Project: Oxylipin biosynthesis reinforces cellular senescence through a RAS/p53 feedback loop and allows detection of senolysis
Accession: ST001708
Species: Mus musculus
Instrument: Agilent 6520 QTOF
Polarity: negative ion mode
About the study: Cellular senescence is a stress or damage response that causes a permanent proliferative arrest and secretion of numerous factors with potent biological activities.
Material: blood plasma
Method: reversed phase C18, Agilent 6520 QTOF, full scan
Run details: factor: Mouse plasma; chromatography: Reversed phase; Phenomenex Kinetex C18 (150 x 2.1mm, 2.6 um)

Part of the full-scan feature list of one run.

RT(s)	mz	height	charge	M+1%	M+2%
770	729.594	2.1e3	-	-	-
770	329.288	1.7e3	-	-	-
770	79.958	1.5e3	-	-	-
770	1055.941	1.3e3	-	-	-
770	111.044	1.3e3	-	-	-
770	700.564	1.1e3	-	-	-
770	85.030	9.7e2	-	-	-
770	125.061	9.4e2	-	-	-
770	197.149	8.5e2	-	-	-
771	241.143	2.4e3	-	-	-
771	859.617	1.8e3	-	-	-
771	341.984	1.7e3	-	-	-
771	300.941	1.5e3	-	-	-
771	294.179	1.5e3	-	-	-
771	775.636	1.3e3	-	-	-
771	776.416	1.1e3	-	-	-
771	435.956	9.8e2	-	-	-
771	530.948	9.2e2	-	-	-
771	408.171	8.6e2	-	-	-
771	771.650	7.8e2	-	-	-
772	129.055	1.5e3	-	-	-
772	114.990	1.5e3	-	-	-
772	139.077	1.2e3	-	-	-
772	223.027	7.6e2	-	-	-
772	139.039	7.5e2	-	-	-
773	87.045	1.7e3	-	-	-
773	141.051	1.2e3	-	-	-
773	594.119	8.4e2	-	-	-
774	762.625	2.5e3	-	-	-
774	768.375	1.2e3	-	-	-
774	755.565	7.8e2	-	-	-
775	99.081	1.1e3	-	-	-
775	155.070	8.7e2	-	-	-
775	157.085	7.8e2	-	-	-
776	220.148	2.2e3	-	-	-
776	87.009	1.7e3	-	-	-
776	127.073	8.9e2	-	-	-
777	227.988	1.1e3	-	-	-
777	629.269	7.4e2	-	-	-
777	171.098	7.4e2	-	-	-
780	352.212	2.3e3	-	-	-
780	966.001	9.5e2	-	-	-
781	235.122	2.3e3	-	-	-
781	127.040	2.3e3	-	-	-
782	101.061	1.4e3	-	-	-
782	192.115	1.3e3	-	-	-
782	236.112	1.3e3	-	-	-
783	406.185	2.2e3	-	-	-
783	1036.993	1.2e3	-	-	-
783	216.935	1.2e3	-	-	-
783	641.559	8.4e2	-	-	-
783	770.864	8.0e2	-	-	-
784	183.172	8.1e2	-	-	-
785	153.054	9.6e2	-	-	-
785	89.027	7.7e2	-	-	-
786	194.990	2.4e3	-	-	-
786	300.098	1.1e3	-	-	-
786	300.996	8.2e2	-	-	-
788	709.943	8.7e2	-	-	-
789	417.322	1.4e3	-	-	-
790	176.989	9.4e2	-	-	-
790	99.078	8.1e2	-	-	-
791	727.586	2.0e3	-	-	-
791	1055.948	1.4e3	-	-	-
791	139.074	1.3e3	-	-	-
792	213.148	2.0e3	-	-	-
792	281.247	1.7e3	-	-	-
792	187.106	1.6e3	-	-	-
792	594.339	8.4e2	-	-	-
794	96.961	8.5e2	-	-	-
794	153.089	8.0e2	-	-	-
795	143.067	7.4e2	-	-	-
796	115.038	7.9e2	-	-	-
797	103.040	1.3e3	-	-	-
797	268.954	9.6e2	-	-	-
797	170.074	8.0e2	-	-	-
798	362.940	1.3e3	-	-	-
800	139.076	1.2e3	-	-	-
802	428.222	1.4e3	-	-	-
802	127.073	9.3e2	-	-	-
804	216.934	1.2e3	-	-	-
804	285.031	9.7e2	-	-	-
806	99.081	1.4e3	-	-	-
807	609.278	7.6e2	-	-	-
809	221.153	1.0e3	-	-	-
809	125.062	9.4e2	-	-	-
809	841.967	8.9e2	-	-	-
809	1122.018	8.9e2	-	-	-
809	176.988	8.6e2	-	-	-
810	206.155	8.1e2	-	-	-
811	169.085	1.1e3	-	-	-
811	155.070	8.2e2	-	-	-
812	99.044	1.9e3	-	-	-
812	111.043	1.2e3	-	-	-
813	417.322	1.4e3	-	-	-
813	309.174	1.2e3	-	-	-
813	362.942	1.1e3	-	-	-
813	1036.989	1.1e3	-	-	-
814	118.991	1.2e3	-	-	-
814	116.972	8.3e2	-	-	-
815	83.050	1.4e3	-	-	-
815	89.025	8.4e2	-	-	-
815	95.051	8.4e2	-	-	-
815	153.055	7.4e2	-	-	-
816	143.107	1.6e3	-	-	-
816	580.946	1.2e3	-	-	-
816	473.205	1.1e3	-	-	-
816	389.193	1.1e3	-	-	-
816	489.209	8.4e2	-	-	-
817	99.009	8.5e2	-	-	-
817	157.085	8.0e2	-	-	-
817	137.060	7.4e2	-	-	-
818	85.066	8.4e2	-	-	-
820	249.185	1.4e3	-	-	-
821	141.090	8.9e2	-	-	-
822	498.915	9.3e2	-	-	-
823	151.078	8.2e2	-	-	-
824	172.941	1.1e3	-	-	-
825	443.233	1.0e3	-	-	-
828	216.934	1.2e3	-	-	-
828	281.243	1.1e3	-	-	-
828	218.932	9.5e2	-	-	-
830	123.080	8.0e2	-	-	-
831	966.002	1.0e3	-	-	-
831	656.886	1.0e3	-	-	-
831	983.027	9.8e2	-	-	-
833	429.147	8.5e2	-	-	-
834	442.240	1.6e3	-	-	-
837	617.260	8.5e2	-	-	-
839	249.964	1.6e3	-	-	-
839	1055.946	1.3e3	1	34	-
840	309.173	2.1e3	-	-	-
840	321.208	9.6e2	-	-	-
840	214.148	9.6e2	-	-	-
842	268.955	8.3e2	-	-	-
842	155.071	7.8e2	-	-	-
848	99.008	8.1e2	-	-	-
849	417.320	1.7e3	-	-	-
849	271.078	1.2e3	-	-	-
849	218.930	9.6e2	-	-	-
852	281.248	1.4e3	-	-	-
853	221.155	1.5e3	-	-	-
854	153.092	1.2e3	-	-	-
855	709.942	8.7e2	-	-	-
857	335.220	1.3e3	-	-	-
858	362.939	1.3e3	-	-	-
858	1036.996	9.2e2	-	-	-
860	129.057	1.0e3	-	-	-
861	211.134	2.4e3	-	-	-
861	768.865	1.1e3	-	-	-
863	277.059	1.8e3	-	-	-
863	139.074	1.1e3	-	-	-
863	111.080	8.3e2	-	-	-
863	109.065	8.2e2	-	-	-
865	249.967	1.5e3	-	-	-
865	309.173	1.2e3	-	-	-
865	396.246	9.3e2	-	-	-
866	154.064	1.3e3	-	-	-
867	139.078	1.4e3	-	-	-
867	125.097	9.3e2	-	-	-
867	1122.017	9.1e2	-	-	-
868	362.944	9.8e2	-	-	-
868	207.138	9.2e2	-	-	-
870	129.055	1.4e3	-	-	-
871	256.082	2.1e3	-	-	-
871	619.274	1.3e3	-	-	-
872	277.062	1.7e3	-	-	-
873	146.984	7.3e2	-	-	-
876	99.080	1.7e3	-	-	-
876	1055.945	1.3e3	-	-	-
877	434.264	1.2e3	-	-	-
878	966.001	9.0e2	-	-	-
878	172.940	8.2e2	-	-	-
879	111.044	1.1e3	-	-	-
879	127.073	8.0e2	-	-	-
880	215.161	2.0e3	-	-	-
880	186.103	1.6e3	-	-	-
881	281.246	1.1e3	-	-	-
882	176.986	1.1e3	-	-	-
883	498.915	1.0e3	-	-	-
883	717.328	7.4e2	-	-	-
884	139.039	7.4e2	-	-	-
885	193.156	1.1e3	-	-	-
885	139.077	1.0e3	-	-	-
885	693.972	8.2e2	-	-	-
886	619.291	1.3e3	-	-	-
886	983.016	1.1e3	-	-	-
887	155.104	8.0e2	-	-	-
888	268.956	9.8e2	-	-	-
888	151.111	8.4e2	-	-	-
888	141.091	8.4e2	-	-	-
889	500.179	2.1e3	-	-	-
889	656.886	9.5e2	-	-	-
889	227.166	9.3e2	-	-	-
889	1037.001	8.6e2	-	-	-
890	452.278	1.8e3	-	-	-
890	385.179	1.1e3	-	-	-
891	355.171	1.4e3	-	-	-
892	213.148	1.9e3	-	-	-
892	770.870	7.6e2	-	-	-
895	731.330	9.9e2	-	-	-
895	729.350	8.4e2	-	-	-
896	195.135	1.4e3	-	-	-
896	299.170	9.5e2	-	-	-
898	327.206	1.2e3	-	-	-
898	341.228	1.0e3	-	-	-
898	709.939	8.1e2	-	-	-
898	779.365	7.6e2	-	-	-
899	129.056	1.6e3	-	-	-
899	480.970	7.9e2	-	-	-
900	125.060	1.0e3	-	-	-
900	139.110	8.6e2	-	-	-
900	143.035	8.1e2	-	-	-
901	417.321	1.9e3	-	-	-
901	735.342	9.4e2	-	-	-
901	498.919	8.3e2	-	-	-
902	502.294	2.5e3	-	-	-
902	95.050	9.3e2	-	-	-
903	115.039	1.3e3	-	-	-
903	169.085	1.3e3	-	-	-
903	1055.951	1.1e3	-	-	-
903	268.952	1.1e3	-	-	-
903	93.033	7.7e2	-	-	-
904	701.347	1.7e3	-	-	-
904	691.338	9.3e2	-	-	-
904	797.389	8.1e2	-	-	-
904	751.370	7.7e2	-	-	-
904	194.080	7.5e2	-	-	-
904	811.378	7.4e2	-	-	-
905	171.137	2.0e3	-	-	-
905	526.294	1.9e3	-	-	-
905	465.354	1.7e3	-	-	-
905	111.045	1.3e3	-	-	-
905	243.148	1.0e3	-	-	-
905	503.295	9.8e2	-	-	-
905	527.307	7.7e2	-	-	-
905	155.104	7.5e2	-	-	-
906	394.375	1.2e3	-	-	-
906	88.988	7.7e2	-	-	-
906	125.096	7.5e2	-	-	-
906	155.070	7.4e2	-	-	-
907	617.278	1.5e3	-	-	-
907	471.259	1.2e3	-	-	-
907	315.141	1.1e3	-	-	-
907	353.213	9.0e2	-	-	-
908	155.143	8.6e2	-	-	-
909	115.076	2.2e3	-	-	-
909	335.220	9.4e2	-	-	-
909	99.009	9.3e2	-	-	-
910	393.154	2.0e3	-	-	-
910	337.206	1.2e3	-	-	-
910	673.329	1.2e3	-	-	-
910	421.184	1.1e3	-	-	-
910	671.327	1.1e3	-	-	-
912	139.077	1.1e3	-	-	-
913	1122.019	8.7e2	-	-	-
914	323.178	2.4e3	-	-	-
914	97.065	1.5e3	-	-	-
914	82.962	1.2e3	-	-	-
914	127.074	9.5e2	-	-	-
915	85.030	1.6e3	-	-	-
916	171.134	2.3e3	-	-	-
916	403.180	1.8e3	-	-	-
916	687.347	9.9e2	-	-	-
916	770.865	8.3e2	-	-	-
916	721.334	7.5e2	-	-	-
917	134.977	8.5e2	-	-	-
918	145.051	9.4e2	-	-	-
918	111.080	8.3e2	-	-	-
918	137.060	7.7e2	-	-	-
919	311.170	1.4e3	-	-	-
919	715.339	1.0e3	-	-	-
919	317.210	9.6e2	-	-	-
919	216.933	9.4e2	-	-	-
919	647.277	9.0e2	-	-	-
920	335.224	1.3e3	-	-	-
920	141.050	1.1e3	-	-	-
921	170.943	1.7e3	-	-	-
921	197.964	1.5e3	-	-	-
921	141.088	1.1e3	-	-	-
922	311.974	1.4e3	-	-	-
922	339.190	1.4e3	-	-	-
922	285.032	1.3e3	-	-	-
922	841.969	8.5e2	-	-	-
922	421.181	7.9e2	-	-	-
922	765.354	7.4e2	-	-	-
923	393.158	8.8e2	-	-	-
923	263.165	8.2e2	-	-	-
926	114.991	1.9e3	-	-	-
926	335.215	8.7e2	-	-	-
927	768.864	9.8e2	-	-	-
928	218.934	7.6e2	-	-	-
929	466.294	2.0e3	-	-	-
929	341.226	1.3e3	-	-	-
929	157.085	9.6e2	-	-	-
930	267.192	1.4e3	-	-	-
930	155.069	9.3e2	-	-	-
931	249.964	9.7e2	-	-	-
933	552.305	2.1e3	-	-	-
933	139.077	1.5e3	-	-	-
933	197.962	1.3e3	-	-	-
933	169.088	9.8e2	-	-	-
934	599.294	1.6e3	-	-	-
934	500.276	1.4e3	-	-	-
934	743.355	1.3e3	-	-	-
935	309.177	2.1e3	-	-	-
935	101.003	1.7e3	-	-	-
936	129.054	1.1e3	-	-	-
936	137.095	7.7e2	-	-	-
937	657.326	1.3e3	-	-	-
937	701.347	1.3e3	-	-	-
937	703.341	1.2e3	-	-	-
939	433.235	1.5e3	-	-	-
939	91.022	1.4e3	-	-	-
939	776.504	1.3e3	-	-	-
939	89.023	1.0e3	-	-	-
939	96.961	1.0e3	-	-	-
939	137.060	8.1e2	-	-	-
939	88.988	7.6e2	-	-	-
939	165.124	7.4e2	-	-	-
940	413.202	1.6e3	-	-	-
940	325.180	1.4e3	-	-	-
940	597.287	1.2e3	-	-	-
940	564.333	1.1e3	-	-	-
940	573.282	1.0e3	-	-	-
940	725.360	7.9e2	-	-	-
941	277.181	1.5e3	-	-	-
941	223.021	1.4e3	-	-	-
941	199.168	1.2e3	-	-	-
941	145.049	1.1e3	-	-	-
942	95.050	8.4e2	-	-	-
943	684.348	2.0e3	-	-	-
943	685.350	1.5e3	-	-	-
943	656.327	1.3e3	-	-	-
943	671.343	1.1e3	-	-	-
943	211.132	7.7e2	-	-	-
946	281.247	1.6e3	-	-	-
946	731.348	1.0e3	-	-	-
946	983.024	1.0e3	-	-	-
946	498.918	9.9e2	-	-	-
947	221.156	1.0e3	-	-	-
949	337.211	1.6e3	-	-	-
949	476.202	7.5e2	-	-	-
950	353.203	1.8e3	-	-	-
950	197.962	1.6e3	-	-	-
950	170.943	1.6e3	-	-	-
951	139.108	7.5e2	-	-	-
952	701.344	1.4e3	-	-	-
952	313.229	1.3e3	-	-	-
952	733.342	1.1e3	-	-	-
952	735.345	8.9e2	-	-	-
952	817.406	8.5e2	-	-	-
953	315.247	1.0e3	-	-	-
954	362.941	1.3e3	-	-	-
955	186.104	2.0e3	-	-	-
956	315.194	1.2e3	-	-	-
956	247.169	7.4e2	-	-	-
958	285.031	1.6e3	-	-	-
958	965.999	1.0e3	-	-	-
958	309.201	9.2e2	-	-	-
958	749.352	8.0e2	-	-	-
959	111.044	1.1e3	-	-	-
959	709.942	8.9e2	-	-	-
959	223.020	8.4e2	-	-	-
960	83.050	1.7e3	-	-	-
960	319.159	8.2e2	-	-	-
960	267.191	7.9e2	-	-	-
960	157.050	7.9e2	-	-	-
961	520.909	2.3e3	-	-	-
962	317.208	9.5e2	-	-	-
965	249.963	1.2e3	-	-	-
965	315.187	9.6e2	-	-	-
966	268.954	1.1e3	-	-	-
966	841.969	9.2e2	-	-	-
967	114.990	2.3e3	-	-	-
967	116.971	1.1e3	-	-	-
968	1131.678	2.5e3	-	-	-
968	277.178	1.9e3	-	-	-
968	731.350	9.1e2	-	-	-
969	808.512	2.3e3	1	46	-
969	153.091	1.1e3	-	-	-
969	311.212	9.4e2	-	-	-
970	409.243	1.4e3	-	-	-
970	495.281	1.4e3	-	-	-
970	125.059	1.0e3	-	-	-
970	145.054	9.8e2	-	-	-
970	435.255	8.4e2	-	-	-
971	583.297	1.5e3	-	-	-
971	425.272	1.3e3	-	-	-
971	1036.998	1.2e3	-	-	-
971	719.349	1.2e3	-	-	-
971	597.292	1.1e3	-	-	-
971	753.373	1.0e3	-	-	-
971	770.868	8.3e2	-	-	-
971	558.319	7.6e2	-	-	-
972	199.169	8.8e2	-	-	-
973	233.189	1.2e3	-	-	-
974	1055.944	1.4e3	-	-	-
974	221.152	7.8e2	-	-	-
975	395.185	1.7e3	-	-	-
